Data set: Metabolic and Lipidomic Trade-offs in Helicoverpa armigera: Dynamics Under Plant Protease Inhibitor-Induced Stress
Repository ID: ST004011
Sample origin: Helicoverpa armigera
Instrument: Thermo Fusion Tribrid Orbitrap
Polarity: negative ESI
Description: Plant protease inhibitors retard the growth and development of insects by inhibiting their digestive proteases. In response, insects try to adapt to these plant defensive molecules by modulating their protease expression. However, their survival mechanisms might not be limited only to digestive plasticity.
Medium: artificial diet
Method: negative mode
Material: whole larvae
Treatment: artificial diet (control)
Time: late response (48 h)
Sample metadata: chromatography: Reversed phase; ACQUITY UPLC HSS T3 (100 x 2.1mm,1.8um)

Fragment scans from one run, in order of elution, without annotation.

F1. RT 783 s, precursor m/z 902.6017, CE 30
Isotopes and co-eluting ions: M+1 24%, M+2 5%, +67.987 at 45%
# mass	Int.
101.899	0.100
112.985	1.000
173.998	0.107
215.235	0.103
231.816	0.090
529.466	0.092
701.182	0.103
850.526	0.111
876.463	0.103

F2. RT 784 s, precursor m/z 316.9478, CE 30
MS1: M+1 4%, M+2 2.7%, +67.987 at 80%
# mass	Int.
112.985	1.000

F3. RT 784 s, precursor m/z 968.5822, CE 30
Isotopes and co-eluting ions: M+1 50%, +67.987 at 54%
# mass	Int.
93.108	0.028
112.985	1.000
117.147	0.031
141.996	0.027
213.248	0.031
213.992	0.029
225.981	0.029
378.238	0.029
612.218	0.029
808.675	0.033

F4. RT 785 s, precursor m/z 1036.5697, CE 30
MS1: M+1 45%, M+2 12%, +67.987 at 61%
# mass	Int.
112.985	1.000
117.870	0.054
163.197	0.052
180.973	0.116
226.910	0.055
228.748	0.063
246.739	0.051
281.225	0.050
391.338	0.060
458.015	0.067
514.133	0.052
620.122	0.055
743.741	0.062
844.565	0.069
967.081	0.060

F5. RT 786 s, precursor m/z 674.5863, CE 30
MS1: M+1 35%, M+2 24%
# mass	Int.
170.121	0.135
227.945	0.131
247.155	0.146
273.796	0.151
429.355	0.162
482.687	0.146
615.224	0.154
638.610	1.000

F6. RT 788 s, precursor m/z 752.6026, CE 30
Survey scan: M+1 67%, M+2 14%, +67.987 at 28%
# mass	Int.
99.118	0.083
100.934	0.092
112.985	1.000
406.928	0.107
551.794	0.101
572.363	0.094
652.724	0.101

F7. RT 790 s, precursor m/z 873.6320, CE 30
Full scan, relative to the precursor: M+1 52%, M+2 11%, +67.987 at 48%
# mass	Int.
112.985	1.000
168.818	0.081
200.870	0.093
245.073	0.100
267.298	0.098
275.217	0.089
279.233	0.116
399.865	0.116
406.142	0.100
512.427	0.117
745.622	0.263

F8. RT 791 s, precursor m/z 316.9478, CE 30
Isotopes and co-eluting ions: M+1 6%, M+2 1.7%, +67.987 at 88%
# mass	Int.
112.985	1.000
173.486	0.021

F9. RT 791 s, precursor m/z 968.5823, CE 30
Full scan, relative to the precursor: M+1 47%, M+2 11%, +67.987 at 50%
# mass	Int.
112.985	1.000
174.001	0.033
189.024	0.038
287.349	0.037
515.247	0.040
544.627	0.049

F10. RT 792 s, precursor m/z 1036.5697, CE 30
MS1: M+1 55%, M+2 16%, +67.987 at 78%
# mass	Int.
112.985	1.000
180.973	0.074
291.032	0.066
611.395	0.066

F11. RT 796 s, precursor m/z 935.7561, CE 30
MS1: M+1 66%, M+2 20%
# mass	Int.
125.893	0.208
134.852	0.206
142.007	0.225
148.816	0.284
148.822	0.433
148.828	0.375
148.835	1.000
148.841	0.375
148.846	0.399
148.852	0.334
254.907	0.213
255.233	0.287
270.839	0.256
281.249	0.252
282.253	0.264
596.139	0.255
605.866	0.229

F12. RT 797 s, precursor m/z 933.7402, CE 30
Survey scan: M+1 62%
# mass	Int.
79.934	0.073
85.970	0.069
101.940	0.074
119.856	0.069
157.149	0.065
166.205	0.075
255.233	1.000
268.135	0.070
281.248	0.936
293.213	0.554
311.223	0.274
406.683	0.087
531.249	0.087
746.819	0.068
788.263	0.099
909.135	0.069

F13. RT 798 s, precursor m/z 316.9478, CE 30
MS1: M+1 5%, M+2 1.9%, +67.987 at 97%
# mass	Int.
112.985	1.000
173.487	0.027

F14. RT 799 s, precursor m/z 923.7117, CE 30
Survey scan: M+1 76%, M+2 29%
# mass	Int.
197.071	0.764
263.068	0.915
329.914	0.887
697.505	0.899
703.740	0.805
734.827	0.866
788.192	1.000
901.732	0.853

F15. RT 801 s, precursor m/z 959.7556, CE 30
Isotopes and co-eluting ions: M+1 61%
# mass	Int.
102.957	0.165
191.877	0.075
216.243	0.078
279.233	0.080
281.249	1.000
293.213	0.124
311.224	0.259
319.383	0.081
322.011	0.083
528.135	0.102

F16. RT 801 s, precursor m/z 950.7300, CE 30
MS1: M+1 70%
# mass	Int.
85.909	0.684
116.158	0.739
160.953	0.767
643.226	1.000
668.652	0.833
713.082	0.850
752.825	0.768

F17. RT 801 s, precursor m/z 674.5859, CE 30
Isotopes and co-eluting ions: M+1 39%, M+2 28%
# mass	Int.
136.029	0.600
211.092	0.652
241.048	0.634
260.210	0.577
343.910	0.567
344.960	0.623
405.476	0.623
408.161	0.697
408.192	0.599
583.288	0.704
595.494	0.552
599.032	0.594
622.058	0.563
638.608	1.000

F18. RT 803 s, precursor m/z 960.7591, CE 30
# mass	Int.
102.957	0.243
104.909	0.193
148.814	0.238
148.819	0.388
148.825	0.367
148.831	1.000
148.838	0.337
148.844	0.394
148.849	0.243
279.232	0.229
281.249	0.924
282.253	0.226
293.212	0.426
297.285	0.222
340.704	0.191
389.000	0.224
407.909	0.233

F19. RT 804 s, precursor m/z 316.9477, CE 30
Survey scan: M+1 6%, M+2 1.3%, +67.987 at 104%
# mass	Int.
112.985	1.000
173.488	0.037

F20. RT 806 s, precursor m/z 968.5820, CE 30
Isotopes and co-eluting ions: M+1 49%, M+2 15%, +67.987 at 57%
# mass	Int.
112.985	1.000
122.098	0.080
124.140	0.070
147.821	0.072
152.846	0.080
166.090	0.075
406.143	0.082
406.179	0.099
406.218	0.080
419.837	0.109
446.053	0.094
600.620	0.096
739.102	0.100
816.584	0.087
913.906	0.100

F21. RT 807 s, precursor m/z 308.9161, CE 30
# mass	Int.
77.073	0.052
102.956	0.052
104.954	1.000
112.985	0.111
128.873	0.046
138.931	0.039
157.836	0.042
164.039	0.046
164.190	0.049
175.957	0.045

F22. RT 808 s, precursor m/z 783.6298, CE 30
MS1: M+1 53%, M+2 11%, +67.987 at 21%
# mass	Int.
75.917	0.264
100.933	0.455
279.232	0.853
606.601	0.304
737.687	1.000

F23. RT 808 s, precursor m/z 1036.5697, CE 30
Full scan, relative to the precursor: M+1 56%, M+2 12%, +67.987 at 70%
# mass	Int.
75.949	0.132
82.047	0.128
112.986	1.000
131.989	0.174
240.785	0.141
319.958	0.140
408.984	0.151
745.463	0.148
790.304	0.160

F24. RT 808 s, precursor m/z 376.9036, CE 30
# mass	Int.
104.954	1.000
112.985	0.254
135.898	0.045
149.194	0.047
166.974	0.045
223.050	0.039
293.977	0.040
344.668	0.042

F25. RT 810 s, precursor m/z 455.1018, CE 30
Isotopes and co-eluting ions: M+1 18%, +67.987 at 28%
# mass	Int.
112.985	1.000
114.990	0.112
115.936	0.075
224.940	0.077
341.109	0.091
407.156	0.064
435.734	0.082

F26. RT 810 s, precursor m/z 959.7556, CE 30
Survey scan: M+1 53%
# mass	Int.
79.101	0.221
81.092	0.234
102.956	0.444
181.189	0.235
193.838	0.222
281.249	1.000
325.750	0.317
345.016	0.239
363.330	0.253
406.674	0.362
596.845	0.300
718.542	0.253

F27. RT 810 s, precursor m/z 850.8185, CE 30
# mass	Int.
78.959	0.083
102.957	0.081
110.011	0.059
112.985	0.059
148.813	0.068
148.819	0.100
148.824	0.093
148.830	0.262
148.837	0.153
148.842	0.116
148.848	0.098
148.854	0.082
168.043	0.472
180.973	0.061
238.932	0.338
248.961	0.155
279.233	0.151
306.920	0.226
379.215	0.066
421.455	0.054
790.653	1.000
847.058	0.059

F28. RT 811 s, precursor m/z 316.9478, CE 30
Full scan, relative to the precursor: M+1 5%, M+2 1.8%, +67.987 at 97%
# mass	Int.
112.985	1.000

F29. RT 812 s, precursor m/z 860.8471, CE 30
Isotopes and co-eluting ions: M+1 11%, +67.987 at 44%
# mass	Int.
94.931	0.134
101.094	0.111
112.985	0.482
115.105	0.149
131.893	0.134
180.973	0.396
238.996	0.116
248.961	1.000
279.234	0.262
280.236	0.288
281.248	0.213
283.264	0.166
309.280	0.285
311.295	0.131
316.948	0.521
323.319	0.130
324.395	0.127
408.334	0.179
422.995	0.137
456.522	0.124
732.606	0.133
800.624	0.135

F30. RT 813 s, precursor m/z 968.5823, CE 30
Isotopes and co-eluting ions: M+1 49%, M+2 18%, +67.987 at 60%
# mass	Int.
75.939	0.080
112.986	1.000
367.241	0.107
626.409	0.106
957.353	0.112

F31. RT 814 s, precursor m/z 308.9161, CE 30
# mass	Int.
104.954	1.000
112.985	0.105
155.932	0.040
158.846	0.036
209.155	0.083
288.073	0.045

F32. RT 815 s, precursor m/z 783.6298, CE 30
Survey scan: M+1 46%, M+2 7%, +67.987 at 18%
# mass	Int.
100.934	0.628
279.234	0.625
280.236	0.466
409.835	0.584
444.438	0.471
647.702	0.502
737.689	1.000
780.885	0.455

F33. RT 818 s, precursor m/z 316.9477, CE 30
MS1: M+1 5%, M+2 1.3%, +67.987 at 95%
# mass	Int.
112.985	1.000

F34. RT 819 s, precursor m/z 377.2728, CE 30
# mass	Int.
104.954	1.000
112.101	0.053
112.985	0.213
127.997	0.055
148.809	0.074
148.815	0.097
148.822	0.119
148.829	0.230
148.837	0.212
148.843	0.145
148.850	0.101
148.857	0.098
149.056	0.050
149.185	0.061
154.173	0.052
256.718	0.055
264.112	0.054
273.171	0.057
297.010	0.078

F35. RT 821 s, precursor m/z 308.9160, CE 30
# mass	Int.
103.934	0.037
104.954	1.000
112.985	0.119
123.020	0.040
164.865	0.038
209.155	0.053

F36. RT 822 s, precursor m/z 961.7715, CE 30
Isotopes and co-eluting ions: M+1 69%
# mass	Int.
125.090	0.385
281.250	1.000
283.265	0.815
305.670	0.362
321.867	0.357
358.762	0.384
389.451	0.405
409.767	0.407
486.552	0.365
667.699	0.489
698.143	0.392

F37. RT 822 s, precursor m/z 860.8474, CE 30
# mass	Int.
168.043	0.029
180.973	0.026
224.069	0.021
248.960	0.073
281.249	1.000
283.264	0.093
309.280	0.096
311.296	0.393
316.948	0.033
536.373	0.047
800.618	0.076

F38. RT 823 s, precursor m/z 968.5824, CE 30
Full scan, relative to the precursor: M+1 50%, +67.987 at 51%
# mass	Int.
86.055	0.155
111.976	0.179
112.985	1.000
148.817	0.341
148.830	0.899
148.851	0.379
203.954	0.235
264.893	0.199
347.039	0.177
429.209	0.200
689.785	0.248

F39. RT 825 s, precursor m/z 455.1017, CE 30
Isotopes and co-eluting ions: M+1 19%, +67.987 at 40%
# mass	Int.
102.877	0.078
112.985	1.000
114.989	0.193
170.150	0.090
312.204	0.078
341.819	0.084
384.651	0.078

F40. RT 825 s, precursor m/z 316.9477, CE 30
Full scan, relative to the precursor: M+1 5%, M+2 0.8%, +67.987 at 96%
# mass	Int.
112.985	1.000

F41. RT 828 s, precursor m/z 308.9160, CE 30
# mass	Int.
102.957	0.053
104.954	1.000
112.985	0.122
286.779	0.051

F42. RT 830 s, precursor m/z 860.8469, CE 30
# mass	Int.
168.043	0.023
248.960	0.040
253.217	0.023
281.249	1.000
283.265	0.064
309.280	0.065
311.275	0.024
311.295	0.432
316.947	0.023
536.373	0.032
800.618	0.074

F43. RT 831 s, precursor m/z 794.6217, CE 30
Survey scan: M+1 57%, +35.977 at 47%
# mass	Int.
104.902	0.035
130.001	0.031
219.066	0.070
224.744	0.036
238.290	0.037
647.127	0.036
733.595	0.035
764.576	0.176
779.598	1.000

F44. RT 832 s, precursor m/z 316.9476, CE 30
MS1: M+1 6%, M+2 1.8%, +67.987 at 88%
# mass	Int.
112.985	1.000

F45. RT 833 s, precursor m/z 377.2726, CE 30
# mass	Int.
102.957	0.071
104.954	1.000
112.985	0.289
120.018	0.058
124.032	0.063
277.095	0.061
290.137	0.064

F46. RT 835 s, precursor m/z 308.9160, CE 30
# mass	Int.
86.894	0.036
87.124	0.038
101.924	0.045
102.956	0.045
104.954	1.000
112.985	0.127
137.097	0.039
148.135	0.040

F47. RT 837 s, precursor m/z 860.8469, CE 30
# mass	Int.
112.985	0.038
168.043	0.028
180.973	0.030
248.961	0.062
253.218	0.039
281.249	1.000
283.264	0.027
309.280	0.042
311.296	0.385
316.947	0.039
536.373	0.028
800.619	0.056

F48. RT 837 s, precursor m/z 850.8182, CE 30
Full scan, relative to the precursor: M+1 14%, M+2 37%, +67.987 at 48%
# mass	Int.
78.113	0.171
89.120	0.193
102.957	0.239
113.924	0.169
136.115	0.197
148.815	0.236
148.821	0.284
148.827	0.329
148.833	1.000
148.839	0.331
148.845	0.325
148.851	0.296
148.857	0.306
238.931	0.822
248.960	0.287
281.249	0.647
288.243	0.209
306.919	0.471
499.668	0.241
770.498	0.237
790.651	0.438

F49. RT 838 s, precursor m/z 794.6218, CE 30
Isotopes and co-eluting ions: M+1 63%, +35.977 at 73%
# mass	Int.
78.921	0.049
136.989	0.058
171.073	0.056
186.992	0.060
210.822	0.060
219.066	0.067
310.037	0.058
355.258	0.066
373.835	0.060
409.221	0.060
687.444	0.058
755.661	0.062
764.575	0.229
779.598	1.000
789.786	0.073
794.623	0.098

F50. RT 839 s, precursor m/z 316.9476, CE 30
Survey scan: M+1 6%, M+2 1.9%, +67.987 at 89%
# mass	Int.
112.985	1.000

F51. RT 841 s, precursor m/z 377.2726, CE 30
# mass	Int.
102.957	0.061
104.954	1.000
108.860	0.062
112.985	0.145
203.192	0.053
283.956	0.059

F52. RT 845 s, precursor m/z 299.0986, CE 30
# mass	Int.
94.925	1.000
104.954	0.424
142.055	0.202
148.819	0.370
148.824	0.393
148.830	0.952
148.837	0.416
148.843	0.494
148.848	0.370
148.854	0.301
154.947	0.644
196.994	0.992
207.220	0.221
239.041	0.406

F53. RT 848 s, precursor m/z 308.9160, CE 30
# mass	Int.
77.600	0.037
90.221	0.033
91.090	0.034
104.954	1.000
112.985	0.110
116.257	0.035
173.485	0.117
191.260	0.046
220.728	0.042

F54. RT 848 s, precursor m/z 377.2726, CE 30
# mass	Int.
104.954	1.000
112.986	0.192
160.038	0.056
160.904	0.049
180.875	0.058
236.220	0.053

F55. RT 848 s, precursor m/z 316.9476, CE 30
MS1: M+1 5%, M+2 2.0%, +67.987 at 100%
# mass	Int.
112.985	1.000

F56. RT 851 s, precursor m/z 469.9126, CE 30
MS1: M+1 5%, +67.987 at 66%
# mass	Int.
81.023	0.074
82.986	0.071
129.976	1.000
145.998	0.075
153.851	0.075
196.031	0.078
209.249	0.078
408.248	0.078

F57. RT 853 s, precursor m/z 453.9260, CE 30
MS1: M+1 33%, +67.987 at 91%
# mass	Int.
90.988	0.085
103.960	0.074
112.985	1.000
113.989	0.379
314.669	0.087
372.433	0.085

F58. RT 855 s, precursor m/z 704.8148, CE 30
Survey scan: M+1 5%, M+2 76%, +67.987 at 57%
# mass	Int.
80.030	0.377
102.957	0.640
201.043	0.429
205.259	0.388
228.903	1.000
238.932	0.665
296.891	0.456
317.301	0.432
359.317	0.424
389.018	0.455
482.789	0.423
613.533	0.436

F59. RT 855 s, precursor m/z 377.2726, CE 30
# mass	Int.
102.957	0.085
104.954	1.000
112.985	0.224
128.874	0.049
130.022	0.048
148.814	0.069
148.820	0.130
148.825	0.092
148.831	0.274
148.838	0.098
148.844	0.111
148.850	0.102
172.941	0.071
294.869	0.050
298.960	0.059
315.316	0.053
318.664	0.059

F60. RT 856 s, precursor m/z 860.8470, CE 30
# mass	Int.
85.915	0.050
112.985	0.069
113.084	0.066
162.007	0.048
248.961	0.164
281.249	1.000
283.264	0.056
309.282	0.083
311.296	0.399
448.863	0.068

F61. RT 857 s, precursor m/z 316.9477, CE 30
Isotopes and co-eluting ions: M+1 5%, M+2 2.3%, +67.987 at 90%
# mass	Int.
112.985	1.000

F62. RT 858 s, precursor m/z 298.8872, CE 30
# mass	Int.
94.925	1.000
102.956	0.251
104.954	0.311
154.947	0.104
196.994	0.184

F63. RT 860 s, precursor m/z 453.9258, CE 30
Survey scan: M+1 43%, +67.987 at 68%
# mass	Int.
87.984	0.123
112.985	1.000
113.989	0.388
135.096	0.121
193.014	0.115
211.954	0.135
275.247	0.118
408.337	0.153
408.432	0.128
